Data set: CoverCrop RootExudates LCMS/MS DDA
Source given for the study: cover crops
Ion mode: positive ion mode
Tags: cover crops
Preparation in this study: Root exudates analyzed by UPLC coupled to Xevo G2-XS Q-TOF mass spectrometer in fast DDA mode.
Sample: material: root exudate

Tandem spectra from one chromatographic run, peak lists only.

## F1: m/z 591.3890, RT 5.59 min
205.0872/71
208.0969/55
247.1127/100
429.2487/81
477.2433/58
480.3127/68
485.2310/55
533.2756/93
573.4204/59
574.2646/78

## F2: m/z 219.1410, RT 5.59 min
105.0692/13
115.0532/11
119.0854/21
128.0626/12
131.0840/21
133.1017/17
143.0779/14
161.1312/19
203.1440/100
204.1474/14

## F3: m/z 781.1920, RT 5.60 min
115.0908/3
337.1781/4
453.1978/2
520.7269/2
586.2367/3
652.8241/3
653.5686/2
765.4046/2
765.4613/3
781.1968/100

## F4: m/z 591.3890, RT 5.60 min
114.0915/32
139.0829/25
207.0766/100
271.1813/31
296.1824/25
374.2371/34
437.1673/39
451.2439/33
462.2986/33
574.2272/35

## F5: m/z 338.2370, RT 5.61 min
99.0854/30
131.0883/33
168.1370/80
169.1492/32
220.1704/43
222.1803/52
250.2237/60
297.0990/33
320.1516/32
320.2575/100

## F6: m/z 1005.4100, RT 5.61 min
503.1573/2
728.3625/3
790.2423/3
815.6259/2
858.5447/3
865.9043/3
870.3259/3
874.1038/2
926.9155/3
1005.3976/100

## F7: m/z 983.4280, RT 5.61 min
315.1077/16
507.2131/10
630.2736/15
675.2808/31
675.3011/52
676.2884/26
794.3911/6
821.3706/100
822.3708/55
983.4247/12

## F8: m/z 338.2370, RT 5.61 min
136.0943/25
168.1364/68
168.1456/31
220.1679/37
222.2042/32
250.2139/49
302.2505/29
303.2337/26
320.2578/100
320.2705/31

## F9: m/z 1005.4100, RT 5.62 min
656.3246/86
685.1459/29
722.2756/100
775.7332/63
792.8117/35
806.2541/32
927.2488/30
941.9672/33
944.6165/33
956.5914/55

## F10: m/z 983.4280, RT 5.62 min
315.1124/15
675.2681/12
675.3024/97
687.3306/14
712.9118/17
804.3727/14
821.3641/100
822.3621/17
822.3915/12
902.4329/15

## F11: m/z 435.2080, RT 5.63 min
114.0934/98
159.1220/50
203.0839/55
245.1387/100
265.1113/70
307.1123/55
321.1286/55
353.2865/50
354.1691/47
418.2628/61

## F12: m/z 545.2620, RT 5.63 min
229.1282/31
268.2130/27
276.7403/47
277.1205/45
360.8060/35
361.1836/33
449.2426/50
460.6938/100
490.2992/29
509.3616/28

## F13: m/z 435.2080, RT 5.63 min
114.0939/71
203.0643/100
223.1462/68
243.0703/90
278.0717/92
311.7553/70
316.1819/70
345.1286/76
391.1460/81
417.2390/92

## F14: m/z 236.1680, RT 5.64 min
105.0709/14
123.0793/17
133.1005/21
135.0822/10
135.1164/11
149.0971/26
163.1122/16
175.1080/15
191.1436/100
192.1444/10

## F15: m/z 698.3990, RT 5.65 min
226.1704/6
473.2314/9
517.3367/40
518.3336/6
518.3552/19
557.2661/6
588.2976/6
619.7250/9
620.2077/7
698.4077/100

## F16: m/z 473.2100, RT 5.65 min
146.0610/42
196.1754/14
207.0639/26
265.1084/100
265.1230/21
268.2187/14
365.1974/9
438.1678/9
439.1650/9
457.1618/9

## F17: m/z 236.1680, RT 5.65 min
105.0749/33
119.0865/31
123.0829/59
133.1026/71
135.1203/33
149.0964/36
163.1147/66
191.1391/70
191.1488/100
192.1500/26

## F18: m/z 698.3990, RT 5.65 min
130.0871/15
146.0644/25
292.1601/18
388.1460/29
473.2365/23
517.3368/100
518.3373/40
575.7133/20
670.1412/26
683.3488/20

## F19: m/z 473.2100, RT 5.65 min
114.0924/12
138.0733/15
146.0654/18
207.0593/20
207.0690/24
265.1065/100
265.1217/31
322.2545/11
454.3370/12
463.3276/19

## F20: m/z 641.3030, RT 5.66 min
131.0479/23
161.0623/20
216.1375/73
217.1239/20
265.1572/49
352.2048/22
398.1824/59
398.2021/100
399.2013/23
610.3117/21

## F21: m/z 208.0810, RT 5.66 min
84.9606/100
91.0558/3
120.0695/3
150.0288/3
152.0634/7
165.0669/6
192.0819/11
193.0915/50
194.0945/4
206.1003/4

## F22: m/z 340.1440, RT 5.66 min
93.0731/18
114.0942/26
137.0586/17
167.0710/19
189.1313/29
260.7231/22
293.1744/100
294.1707/18
296.1583/21
309.1687/19

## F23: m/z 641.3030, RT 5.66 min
131.0519/40
216.1417/58
217.1182/29
217.1503/11
244.1324/31
265.1606/16
369.2169/16
398.1935/100
399.1963/20
576.4238/12

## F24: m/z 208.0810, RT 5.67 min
84.9604/100
91.0577/5
152.0585/4
153.0729/4
165.0702/19
165.0815/4
192.0848/15
193.0886/47
194.0935/4
206.0952/7

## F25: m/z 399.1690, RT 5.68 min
70.0687/37
91.0558/34
125.0729/22
136.0760/100
146.0592/29
183.1461/19
231.1135/40
270.1585/21
309.1520/19
356.2018/37

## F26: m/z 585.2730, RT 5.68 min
120.0806/64
146.0629/11
184.1310/23
184.1409/20
221.0949/100
223.1496/11
329.1860/14
432.7044/12
568.2880/16
585.2766/26

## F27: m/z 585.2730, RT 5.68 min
120.0802/25
146.0572/21
184.1289/22
184.1393/22
221.0937/100
222.0975/17
259.1529/17
303.2092/24
491.2366/18
510.1485/14

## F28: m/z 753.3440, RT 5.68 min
327.1046/61
327.1305/64
501.9232/71
517.3118/100
572.1597/76
614.0088/71
623.4590/77
680.5178/67
688.0913/74
713.2773/86

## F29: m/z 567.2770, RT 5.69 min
174.1020/55
245.0954/70
271.0772/58
396.8307/48
438.2278/65
493.1792/60
506.3231/100
509.2349/48
538.2834/66
549.4227/59

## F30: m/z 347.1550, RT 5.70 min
109.0959/60
109.1096/85
159.1185/100
162.1069/63
188.1158/60
202.1662/62
221.0927/72
297.1968/58
330.1740/98
330.2393/84

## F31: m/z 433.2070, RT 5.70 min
114.0925/100
166.0930/21
178.1245/37
196.1682/29
209.1627/20
227.1527/21
266.2159/20
280.1964/23
406.0851/19
433.2093/45

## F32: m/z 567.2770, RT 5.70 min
183.1582/13
245.1027/17
333.7713/8
344.1383/9
429.2911/8
430.0443/12
486.2697/11
493.1711/43
550.3621/9
567.2849/100

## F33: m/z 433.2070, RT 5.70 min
87.0472/88
114.0908/100
213.2063/43
278.1511/53
300.2812/56
322.2121/41
343.3141/35
358.2108/50
415.2626/40
416.2430/38

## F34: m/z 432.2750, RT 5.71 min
114.0903/100
143.0848/50
145.0698/48
160.0418/46
210.1493/52
220.1360/46
229.0476/46
285.2432/50
397.2989/74
432.2812/81

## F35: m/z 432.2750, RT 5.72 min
133.0678/71
228.1623/100
302.1222/72
305.1175/60
327.2777/83
332.7661/92
375.1761/70
381.3132/78
392.1961/63
398.8243/60

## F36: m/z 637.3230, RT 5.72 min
140.0716/42
213.1597/62
309.1061/43
380.2134/42
488.2546/37
508.7061/58
527.2579/78
540.2828/51
610.4447/100
629.9013/36

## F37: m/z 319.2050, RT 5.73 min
174.1302/20
176.0804/22
204.1826/53
218.1204/17
219.1532/23
220.1304/18
237.1608/100
258.2295/17
273.2449/40
302.1806/21

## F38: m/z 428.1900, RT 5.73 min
112.1096/86
112.1156/92
114.0754/100
123.0823/85
149.0238/91
215.1251/72
245.1003/76
338.1992/70
388.2872/88
393.1978/79

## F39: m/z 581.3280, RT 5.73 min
114.0928/100
159.0769/35
394.1097/44
422.1939/65
423.1672/35
467.8371/48
477.3342/35
495.2204/37
496.7868/98
573.3858/51

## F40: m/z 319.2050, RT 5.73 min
160.1250/34
190.1638/43
204.1695/49
204.1796/92
219.1491/25
237.1641/100
258.2201/73
258.2325/46
273.2527/68
274.2222/28

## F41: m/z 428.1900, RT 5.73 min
149.0238/43
149.0322/40
193.0579/52
207.0681/100
215.0572/35
249.1583/42
347.2023/47
353.0669/38
370.2695/35
410.2501/36

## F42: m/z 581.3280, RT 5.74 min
91.0692/56
166.0867/48
205.1796/40
207.0785/100
268.7148/44
280.1881/40
315.1287/42
408.1136/41
416.1850/49
429.2386/47

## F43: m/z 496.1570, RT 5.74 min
114.0904/9
188.0813/16
210.1495/6
232.0715/100
233.0724/7
240.2168/6
247.0700/15
272.1052/22
287.0998/12
352.8004/6

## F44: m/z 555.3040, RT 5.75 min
114.0947/26
174.1544/29
210.1476/26
334.7701/28
393.1749/29
456.2519/100
456.2750/45
509.3048/30
524.7890/34
537.3966/30

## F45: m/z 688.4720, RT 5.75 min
204.0188/3
271.1582/3
341.2711/2
455.3373/2
511.2177/2
528.3233/2
627.3102/3
649.0578/2
679.9302/2
688.4819/100

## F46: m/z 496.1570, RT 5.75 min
114.0889/10
188.0801/17
232.0709/100
233.0780/9
247.0705/27
272.1036/15
273.1082/5
287.1042/11
341.2487/4
353.3141/4

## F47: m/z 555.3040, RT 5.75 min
210.1640/31
229.1701/22
297.2602/24
337.2118/22
355.2275/23
414.7794/19
424.3466/18
456.2548/100
457.2827/29
492.4185/46

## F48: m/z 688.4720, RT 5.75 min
100.1233/57
327.1358/100
343.1063/42
439.6902/60
476.1562/44
590.2379/59
607.8768/53
631.2602/55
642.3075/41
670.3220/45

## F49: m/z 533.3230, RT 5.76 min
324.2534/100
352.2507/69
370.2570/25
370.2735/36
423.3333/94
451.3248/28
469.3214/56
469.3378/63
470.3424/28
533.3205/25

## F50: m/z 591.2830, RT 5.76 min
337.1281/27
390.1628/37
399.1255/25
399.2907/25
412.1345/25
450.2291/100
450.2671/52
461.2217/53
532.3431/37
586.1177/34

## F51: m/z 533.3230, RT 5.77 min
278.1857/20
324.2533/100
352.2490/52
352.2625/27
370.2542/28
370.2680/35
423.3243/75
469.3289/92
470.3390/28
533.3290/19

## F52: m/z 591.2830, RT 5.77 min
183.0593/55
243.1613/63
383.3480/53
412.2336/68
427.2207/49
450.2219/100
488.2509/64
494.1816/59
499.7074/55
538.0173/52

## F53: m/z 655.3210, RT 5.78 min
175.0680/18
216.1361/37
231.1360/30
244.1312/25
244.1445/22
265.1576/62
412.2097/100
510.3905/31
637.4523/19
638.4637/19

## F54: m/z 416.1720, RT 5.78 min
112.1091/23
112.1163/15
114.0909/15
114.0984/17
128.1192/14
149.0693/23
167.0854/15
287.0857/100
305.0918/19
395.2091/24

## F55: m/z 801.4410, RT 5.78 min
285.0967/1
323.1236/3
327.1094/1
342.2245/1
365.1982/1
501.1525/2
645.0958/2
784.4078/2
786.5061/2
801.4470/100

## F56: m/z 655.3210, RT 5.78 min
216.1440/54
228.1645/100
244.1400/53
265.1575/74
394.2148/50
411.2874/56
412.2148/72
637.4468/80
637.4634/90
655.3245/82

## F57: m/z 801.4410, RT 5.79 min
408.2319/3
467.2854/2
617.1797/3
659.1647/3
676.0593/2
706.8251/2
729.9695/3
766.7748/3
780.7306/2
801.4490/100

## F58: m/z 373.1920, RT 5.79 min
83.0878/79
113.0945/60
130.1282/88
139.0992/58
168.0795/76
171.1272/60
243.1749/98
263.1573/70
333.1716/65
373.1878/100

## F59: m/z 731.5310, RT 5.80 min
245.1051/3
288.1552/3
290.1773/2
451.2514/4
632.3846/5
639.2809/3
651.2874/3
673.2844/3
726.7890/3
731.5392/100

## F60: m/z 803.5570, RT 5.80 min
100.1095/2
460.7856/2
482.7240/3
487.1292/3
547.2036/3
556.2385/2
642.2892/2
673.0037/3
786.3699/2
803.5656/100

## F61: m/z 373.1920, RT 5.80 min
141.0732/71
178.9366/100
185.0945/52
185.1411/57
186.0956/74
213.1274/52
213.2076/78
274.1241/80
287.1720/89
287.1872/61

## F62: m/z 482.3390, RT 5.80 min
114.0962/100
153.1045/34
210.1467/48
226.2091/27
261.7141/28
289.1602/36
309.3006/36
409.8398/57
449.2453/58
453.7186/46

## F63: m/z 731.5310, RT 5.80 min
277.1306/4
438.2503/4
453.2734/4
461.1614/6
653.7767/6
655.4282/5
686.2938/4
695.8264/4
720.6517/4
731.5367/100

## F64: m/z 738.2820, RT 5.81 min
287.1254/8
315.1145/100
316.1228/11
403.1822/7
431.1760/14
449.1795/12
449.1994/6
520.2286/12
649.2466/8
720.2853/6

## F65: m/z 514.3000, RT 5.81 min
215.1287/100
216.1456/14
268.0773/13
303.1829/25
323.2488/13
366.1305/38
369.1591/13
492.7266/17
493.9288/13
514.2924/13

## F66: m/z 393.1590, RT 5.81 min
93.0714/64
146.0594/100
146.0648/57
148.0364/61
159.1570/53
174.0533/62
197.1762/61
249.1234/80
307.1246/66
393.1625/78

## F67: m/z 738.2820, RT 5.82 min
315.1130/100
316.1157/29
386.1680/10
447.1661/9
492.2378/11
520.2217/7
633.2415/10
649.2542/13
720.2766/9
738.2925/12

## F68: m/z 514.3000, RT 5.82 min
112.1159/22
172.1366/20
211.1400/27
215.1282/100
347.2126/24
365.1156/34
366.1243/45
366.1413/27
402.2323/20
498.1600/26

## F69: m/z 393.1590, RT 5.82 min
128.0699/26
146.0592/100
174.0557/25
261.0172/26
265.1137/26
279.1216/23
307.1498/26
329.2271/25
353.2317/27
358.1927/28

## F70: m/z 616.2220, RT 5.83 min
108.0806/3
190.1231/3
207.0749/2
208.1358/7
480.1367/2
580.2191/51
581.2175/13
581.2409/3
598.2289/100
599.2330/25

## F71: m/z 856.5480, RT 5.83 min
133.0868/32
177.1105/13
177.1205/7
221.1410/9
363.2368/10
557.3582/12
799.6392/6
839.5253/100
840.4949/6
840.5289/44

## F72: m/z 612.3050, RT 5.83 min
245.1134/53
263.0737/49
273.1660/44
354.1335/47
363.1180/46
460.1130/51
519.1644/100
521.0034/54
576.2162/67
595.2763/65

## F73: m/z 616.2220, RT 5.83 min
108.0449/3
190.1194/2
190.1306/2
207.0630/4
208.1328/5
562.2048/2
580.2171/49
581.2216/17
598.2281/100
599.2309/31

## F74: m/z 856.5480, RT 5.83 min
89.0597/12
133.0871/82
187.1336/15
275.1937/15
319.2119/18
780.7084/12
839.5192/100
840.5257/35
840.5488/43
856.5586/28

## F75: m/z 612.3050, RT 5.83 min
145.1088/18
279.1566/13
331.1570/13
369.1974/13
453.3314/15
538.1984/14
540.4113/12
588.1508/14
588.8257/22
612.3065/100

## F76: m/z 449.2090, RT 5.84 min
110.0714/52
191.0742/100
227.1761/50
265.0997/73
300.1375/55
330.1126/68
390.2903/59
404.2444/51
431.1989/51
440.2259/85

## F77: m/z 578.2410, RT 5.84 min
269.0906/47
270.0896/65
296.1028/53
314.1160/100
316.0621/25
332.1252/42
492.0378/28
516.2527/42
518.2772/26
578.2363/28

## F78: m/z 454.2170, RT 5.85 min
100.0521/26
114.0903/35
207.0638/24
253.1639/27
259.1806/33
266.1384/56
408.2175/32
437.2190/38
437.2715/52
454.2159/100

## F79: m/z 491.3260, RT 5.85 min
100.1198/44
114.0867/43
265.1134/100
316.1166/44
409.3351/87
412.2671/38
432.2834/37
445.2367/43
446.2567/48
491.3270/78

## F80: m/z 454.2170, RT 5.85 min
103.0420/73
114.0904/83
165.1038/81
210.1247/62
266.1430/89
329.1453/62
366.2531/60
371.3167/56
406.9205/91
437.2321/100

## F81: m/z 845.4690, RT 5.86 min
498.7912/1
598.2186/1
696.3270/2
701.7969/2
756.3015/2
792.9656/1
811.4470/1
817.3874/2
827.6096/1
845.4741/100

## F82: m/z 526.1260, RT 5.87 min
114.0932/57
139.0488/50
290.1253/100
314.2076/56
336.2322/60
392.3068/55
396.3192/50
481.3843/64
503.3197/63
508.3781/66

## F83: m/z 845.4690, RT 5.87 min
472.2117/2
638.6973/4
703.7585/2
746.1461/2
755.1698/2
803.0865/2
827.2458/2
828.3148/3
834.7144/2
845.4703/100

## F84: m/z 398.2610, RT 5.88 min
112.0772/16
112.1146/15
114.0926/24
149.0253/79
149.0334/14
160.1281/15
185.0214/15
207.0654/100
208.0680/19
398.2557/20

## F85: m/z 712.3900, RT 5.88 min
212.1775/38
226.0878/53
292.0985/72
317.0847/100
355.2124/61
421.1928/53
460.6538/63
653.4102/56
669.3406/81
703.4639/38

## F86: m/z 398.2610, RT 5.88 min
100.0818/13
149.0227/100
149.0739/11
207.0651/100
207.0865/25
208.0692/12
210.1914/12
304.2589/18
381.2598/13
396.3339/14

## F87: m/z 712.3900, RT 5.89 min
462.1708/100
502.1158/84
525.4055/66
531.3297/62
613.2095/76
667.2747/60
672.0308/72
690.4179/84
691.9014/67
704.0059/84

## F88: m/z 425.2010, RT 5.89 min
109.0726/67
112.1093/64
114.0931/56
123.0780/48
176.0837/70
229.0455/54
229.0573/71
309.1667/50
350.2621/100
377.2651/55

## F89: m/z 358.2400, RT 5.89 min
122.0999/78
238.2264/33
247.0572/51
249.1581/43
256.2350/39
259.1414/45
259.2128/31
276.1920/100
317.1158/32
341.1914/33

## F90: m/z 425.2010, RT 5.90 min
114.0936/100
121.0669/51
159.1476/56
171.0086/99
229.0505/57
263.1390/69
318.7335/65
344.1854/76
346.2126/53
379.2448/61

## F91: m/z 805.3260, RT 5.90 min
86.0974/5
327.1152/3
329.1684/4
472.2319/3
605.8561/7
663.3028/4
684.2740/5
684.2902/7
734.2162/3
805.3336/100

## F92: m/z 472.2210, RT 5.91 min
346.2722/5
349.8982/7
372.1197/8
373.1244/6
390.1320/100
390.1459/36
391.1051/9
391.1416/17
397.2070/9
412.2451/5

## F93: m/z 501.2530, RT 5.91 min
187.0667/45
229.1584/63
384.2991/52
386.2245/48
415.3129/72
420.0076/100
420.1474/44
447.1975/46
474.1945/42
483.2937/52

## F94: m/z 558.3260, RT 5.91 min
215.1297/100
216.1317/11
259.1543/12
285.1803/7
303.1783/16
347.2115/6
430.3367/7
445.7988/6
522.3551/6
523.3178/6

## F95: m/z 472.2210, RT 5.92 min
105.0371/4
133.0868/4
207.0700/4
359.2762/4
372.1351/8
374.3042/4
390.1359/100
391.1087/4
391.1382/27
455.1808/4

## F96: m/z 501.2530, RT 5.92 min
112.1175/70
206.1615/88
207.0642/83
241.1786/70
242.2040/63
251.1012/80
265.1038/100
357.2563/58
365.1321/61
375.1876/64

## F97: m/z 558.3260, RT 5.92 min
125.1047/12
207.0652/13
215.1291/100
216.1273/12
259.1566/41
287.7321/11
303.1782/25
338.2221/11
420.3187/11
558.3301/12

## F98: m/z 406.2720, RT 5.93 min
100.1103/65
114.0919/100
196.1744/72
207.1082/56
220.1807/43
230.2294/40
303.1621/39
307.1535/39
389.2162/52
389.2328/49

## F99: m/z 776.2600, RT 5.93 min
507.6884/2
518.2959/2
540.7824/2
575.8425/4
644.2390/2
671.2468/2
736.1550/2
742.1487/2
757.4507/3
776.2664/100

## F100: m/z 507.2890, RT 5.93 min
114.0943/48
127.0953/76
163.0757/47
210.1404/66
210.1570/72
233.1463/59
259.7319/50
263.1364/59
436.3054/100
490.2469/57

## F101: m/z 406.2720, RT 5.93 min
114.0900/56
114.0996/61
139.1444/63
165.0965/61
196.1711/67
205.1297/100
209.1768/64
213.2038/61
261.1676/65
276.7361/62

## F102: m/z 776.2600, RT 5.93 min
363.1528/3
439.3005/3
481.2594/3
567.9472/8
607.8447/3
633.2843/3
643.2271/4
658.6256/3
766.8737/3
776.2676/100

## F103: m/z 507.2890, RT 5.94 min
114.0917/100
189.1349/39
197.0433/73
203.1439/38
370.2181/42
408.1837/42
415.8369/77
429.2331/54
436.3063/64
436.3248/81

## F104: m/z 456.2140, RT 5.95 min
107.0475/65
114.0955/61
213.2072/55
225.1999/60
235.0920/79
283.1999/71
293.1638/100
357.2225/94
396.3162/60
411.2345/63

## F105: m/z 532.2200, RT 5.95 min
114.0902/12
210.0891/35
248.1323/13
250.1223/71
265.1212/100
374.2817/13
387.1608/22
407.6590/11
441.2839/13
505.1165/11

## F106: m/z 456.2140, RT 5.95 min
128.0758/51
149.0223/100
206.1643/51
243.0401/62
356.2389/89
360.2940/56
375.1536/58
405.7945/55
412.3029/60
438.2732/55

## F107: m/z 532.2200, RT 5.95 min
193.0670/19
207.1210/18
210.0893/40
225.0943/24
233.0923/19
250.1212/58
265.1161/100
266.1306/26
487.2375/32
532.2192/34

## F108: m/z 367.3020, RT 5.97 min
100.1141/9
109.0690/6
149.0293/6
210.1837/60
211.1871/7
222.1614/7
309.2890/100
310.2855/8
310.2986/15
331.1663/6

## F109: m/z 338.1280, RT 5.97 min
107.0912/17
121.0959/15
121.1045/14
165.0523/15
233.1184/49
247.1911/13
291.1510/31
291.1621/100
292.1662/36
293.1367/24

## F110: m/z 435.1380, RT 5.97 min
190.1001/48
207.0681/88
245.1697/54
288.0949/53
309.2508/58
338.1402/63
347.1991/64
391.1736/100
392.2467/44
417.2305/63

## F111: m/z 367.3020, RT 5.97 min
100.1147/10
173.1378/10
183.0538/7
185.1022/6
210.1788/23
210.1919/50
221.0839/7
309.2893/100
310.2961/19
349.2034/7

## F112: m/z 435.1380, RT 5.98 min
114.0900/88
138.1241/61
144.0614/64
207.0787/71
229.0534/83
253.2069/90
301.1686/68
318.2553/83
391.1809/100
394.1952/75

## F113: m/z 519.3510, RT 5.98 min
114.0946/61
177.1083/54
212.0838/52
324.7563/72
368.7305/55
389.1737/60
438.1673/50
486.2663/100
503.3040/58
512.2461/72

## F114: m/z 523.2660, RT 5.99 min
173.0955/81
245.1320/45
303.1365/43
312.1894/100
330.1881/49
333.2847/54
369.0550/73
447.2357/52
484.2670/46
505.2120/43

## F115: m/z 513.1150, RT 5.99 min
254.1354/100
275.1491/81
304.7643/63
398.1327/70
414.1363/63
414.2155/74
454.3889/56
481.2903/59
483.2699/72
496.3679/63

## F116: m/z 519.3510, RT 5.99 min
114.0894/68
229.0479/71
299.1882/55
304.8480/77
340.2605/100
345.1462/43
364.7163/61
475.2935/51
486.2749/96
486.2924/58

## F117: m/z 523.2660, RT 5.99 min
111.0537/100
154.0937/45
266.2076/35
315.1495/46
366.2041/50
405.9666/48
437.3559/53
452.2406/50
475.3000/36
488.2868/38

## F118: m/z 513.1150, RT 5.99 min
99.0477/100
114.0932/52
246.1573/42
329.9290/52
357.1429/42
413.2787/46
495.2871/46
496.2451/46
497.3038/69
504.2143/69
